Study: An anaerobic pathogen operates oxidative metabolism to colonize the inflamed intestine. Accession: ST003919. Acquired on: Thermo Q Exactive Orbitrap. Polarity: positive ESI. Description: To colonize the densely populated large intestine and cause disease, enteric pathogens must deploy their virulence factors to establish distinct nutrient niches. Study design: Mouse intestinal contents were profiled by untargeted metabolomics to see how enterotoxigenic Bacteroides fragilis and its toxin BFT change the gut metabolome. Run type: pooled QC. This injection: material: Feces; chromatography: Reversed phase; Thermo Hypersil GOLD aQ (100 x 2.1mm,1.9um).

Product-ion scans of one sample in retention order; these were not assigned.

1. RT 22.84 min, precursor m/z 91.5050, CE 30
52.0186:53 59.9304:16 65.0262:6 66.0215:4 79.9970:17 83.1199:4 89.0024:100

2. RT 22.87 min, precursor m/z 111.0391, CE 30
78.9993:21 88.0047:100 97.0098:13

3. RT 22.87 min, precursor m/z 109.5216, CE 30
50.9983:23 65.9921:22 67.0542:55 67.9351:37 77.9990:53 82.0142:32 86.9932:37 87.0043:100 100.0242:31 105.0034:62

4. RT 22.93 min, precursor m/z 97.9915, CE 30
56.9649:38 79.0545:15 81.0703:100

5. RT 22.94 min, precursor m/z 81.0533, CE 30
53.0389:2 54.0342:18 55.9005:1 56.9651:52 58.0390:1 70.0128:2 79.0182:2 79.0543:2 81.0533:100

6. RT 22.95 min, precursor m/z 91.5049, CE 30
52.0186:52 59.9304:8 65.0260:5 79.9970:24 89.0024:100

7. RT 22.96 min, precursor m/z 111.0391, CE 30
69.9941:1 78.9993:21 88.0047:100 93.0023:2 97.0097:17 98.9614:2

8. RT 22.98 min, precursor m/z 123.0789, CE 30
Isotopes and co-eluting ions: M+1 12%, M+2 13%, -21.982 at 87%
81.0704:13 95.0493:17 123.0806:100

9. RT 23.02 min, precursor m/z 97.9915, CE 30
56.9650:34 81.0705:100

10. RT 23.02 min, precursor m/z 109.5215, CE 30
67.0542:44 67.9350:25 68.9822:35 77.9989:100 82.0139:39 86.9928:94 87.0044:99 100.0244:34 105.0031:46

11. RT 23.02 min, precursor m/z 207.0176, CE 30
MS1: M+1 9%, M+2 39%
73.0285:35 115.9638:100 161.1008:25 165.9907:17

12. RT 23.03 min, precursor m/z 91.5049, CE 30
52.0185:56 59.9305:13 65.0262:7 71.9039:4 79.9973:20 84.0210:5 88.0042:7 89.0024:100

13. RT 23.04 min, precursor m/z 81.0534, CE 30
54.0342:21 56.9651:66 69.9349:1 79.0184:3 79.0545:2 81.0533:100

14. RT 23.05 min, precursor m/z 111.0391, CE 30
78.9993:19 88.0047:100 97.0098:14

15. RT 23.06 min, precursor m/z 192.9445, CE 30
107.9670:100 119.0853:5 137.0966:12 175.1481:5

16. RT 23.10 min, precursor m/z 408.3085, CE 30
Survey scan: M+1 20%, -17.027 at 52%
59.9718:20 81.0192:49 107.9668:100 176.9605:21 195.1236:37 221.1756:63 250.1771:63 266.1738:31

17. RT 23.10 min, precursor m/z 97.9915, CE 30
56.9651:52 79.0540:15 81.0705:100

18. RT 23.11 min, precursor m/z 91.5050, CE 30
52.0186:50 56.9651:4 59.9304:11 65.0263:6 79.9968:20 88.0047:6 89.0024:100

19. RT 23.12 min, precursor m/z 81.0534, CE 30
53.0390:1 53.9031:1 54.0342:15 56.9651:62 70.0124:4 74.0293:1 79.0180:3 79.0544:2 81.0533:100

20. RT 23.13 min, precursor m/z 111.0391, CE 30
69.9940:1 78.9993:19 88.0047:100 93.0022:1 97.0098:15

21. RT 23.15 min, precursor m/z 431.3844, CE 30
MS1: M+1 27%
57.9342:34 81.0704:83 95.0858:72 107.0858:48 107.9669:100 131.0857:40 163.1493:43 173.1334:45 184.1306:37 208.1673:40 297.3019:45 378.6724:50 390.7124:43 403.4426:36

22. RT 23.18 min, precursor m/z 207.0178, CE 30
73.0284:23 115.9641:100 165.9906:26 182.0471:17 184.0016:20

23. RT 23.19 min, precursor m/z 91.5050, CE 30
52.0186:49 59.9304:15 65.0262:4 70.9910:3 79.9970:17 89.0024:100

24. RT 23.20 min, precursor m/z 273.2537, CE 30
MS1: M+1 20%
68.0103:37 120.9853:36 135.0197:35 183.1035:38 228.1967:100

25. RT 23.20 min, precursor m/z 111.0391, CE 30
69.9937:2 78.9993:23 88.0047:100 93.0024:1 97.0098:15 98.9622:1

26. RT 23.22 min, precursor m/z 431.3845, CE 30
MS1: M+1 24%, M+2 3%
51.0230:42 78.9777:42 81.0704:93 95.0857:61 107.9669:100 228.1947:46 381.7425:38

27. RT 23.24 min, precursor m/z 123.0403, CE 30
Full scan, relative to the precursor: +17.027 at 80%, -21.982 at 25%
81.0702:100 89.8768:73 95.0502:69 100.0246:66

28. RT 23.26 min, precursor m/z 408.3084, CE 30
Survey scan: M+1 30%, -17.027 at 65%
81.0188:47 107.9667:100 170.8578:26 195.1229:52 208.9396:22 221.1745:62 221.9945:23 250.1775:54 315.9963:24 323.2880:24 389.7238:23

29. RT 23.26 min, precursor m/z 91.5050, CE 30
52.0186:47 59.9305:9 65.0260:5 71.9767:3 79.9970:16 88.0048:6 89.0023:100

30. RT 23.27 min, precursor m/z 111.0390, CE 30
69.9938:1 78.9993:19 88.0047:100 93.0024:1 97.0097:14 98.9614:2

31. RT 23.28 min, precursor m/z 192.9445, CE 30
58.9430:3 73.0281:4 95.0852:4 107.9669:100 115.0708:4 135.1176:4 137.0962:11 151.9499:6 175.1485:6

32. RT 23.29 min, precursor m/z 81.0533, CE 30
53.0389:2 54.0342:14 54.0421:3 56.9651:70 70.0126:3 79.0183:3 79.0543:2 81.0533:100

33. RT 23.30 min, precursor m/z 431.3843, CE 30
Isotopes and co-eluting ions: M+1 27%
67.0543:32 69.0846:29 81.0705:46 86.9809:32 95.0863:43 97.1015:35 107.9669:100 151.8258:29 167.0711:29 173.1345:35 175.1490:26 200.8138:30 228.1971:38

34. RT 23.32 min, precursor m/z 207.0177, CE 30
115.9639:100 133.9747:16 165.9923:27

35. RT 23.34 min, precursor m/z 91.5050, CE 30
52.0186:49 59.9306:10 64.9618:4 65.0262:6 79.9971:16 88.0048:5 89.0024:100

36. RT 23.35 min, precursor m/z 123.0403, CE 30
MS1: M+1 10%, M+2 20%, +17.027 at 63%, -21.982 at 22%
68.2458:75 73.7452:83 77.1368:73 78.3467:77 81.4543:79 95.0494:100 97.5336:86

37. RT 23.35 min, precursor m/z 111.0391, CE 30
57.9349:1 69.9937:1 78.9993:20 88.0047:100 93.0024:1 97.0098:17 98.9615:1

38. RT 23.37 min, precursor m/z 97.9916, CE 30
56.9650:83 68.8839:10 79.0545:10 81.0705:100 90.9460:10

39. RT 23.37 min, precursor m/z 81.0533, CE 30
53.0391:1 54.0342:15 56.9651:81 70.0125:4 79.0181:3 79.0546:2 81.0533:100

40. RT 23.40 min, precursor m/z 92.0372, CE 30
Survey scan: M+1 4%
52.0186:100 59.9305:15 65.0262:10 73.0166:4 77.9421:5 79.9972:20 89.0024:94 90.0011:12 92.0372:12

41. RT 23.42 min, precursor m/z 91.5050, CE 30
52.0186:52 56.9651:6 59.9304:11 65.0260:7 65.9221:4 79.9970:14 85.8791:4 88.0045:6 89.0024:100

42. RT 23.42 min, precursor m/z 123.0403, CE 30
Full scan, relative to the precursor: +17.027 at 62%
52.8992:41 81.0704:53 95.0493:100 101.9247:44 123.0442:58

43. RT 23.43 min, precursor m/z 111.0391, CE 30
57.9351:1 69.9937:1 78.9993:21 88.0047:100 97.0098:14

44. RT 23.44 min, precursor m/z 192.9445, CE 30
95.8565:4 107.9670:100 109.1016:4 117.8538:4 137.0965:14 151.9499:10 175.1481:9

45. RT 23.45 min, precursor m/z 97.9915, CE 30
53.9393:8 56.0499:10 56.9651:87 57.9350:9 81.0705:100

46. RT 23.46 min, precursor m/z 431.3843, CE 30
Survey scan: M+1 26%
57.9712:29 81.0704:53 95.0855:43 107.9666:100 228.1947:45 265.2669:33 324.0111:37

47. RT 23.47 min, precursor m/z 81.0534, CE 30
54.0342:12 56.9651:100 61.0075:1 70.0127:5 79.0181:5 79.0548:1 81.0533:86

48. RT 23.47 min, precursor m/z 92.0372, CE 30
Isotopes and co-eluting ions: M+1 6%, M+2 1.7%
52.0186:98 56.0485:4 59.9304:12 65.0261:7 79.9969:12 89.0024:100 90.0013:14 92.0373:15

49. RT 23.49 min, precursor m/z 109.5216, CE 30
67.9352:29 68.9826:21 76.0014:15 77.9992:100 82.0142:30 86.9932:45 87.0044:51 100.0243:36 104.9240:15 105.0035:40

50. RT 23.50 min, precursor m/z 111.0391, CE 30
69.9939:1 78.9993:21 88.0046:100 93.0022:1 97.0097:16 98.9612:1

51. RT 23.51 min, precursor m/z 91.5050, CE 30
52.0186:44 59.9305:14 65.0261:5 79.9970:18 89.0024:100
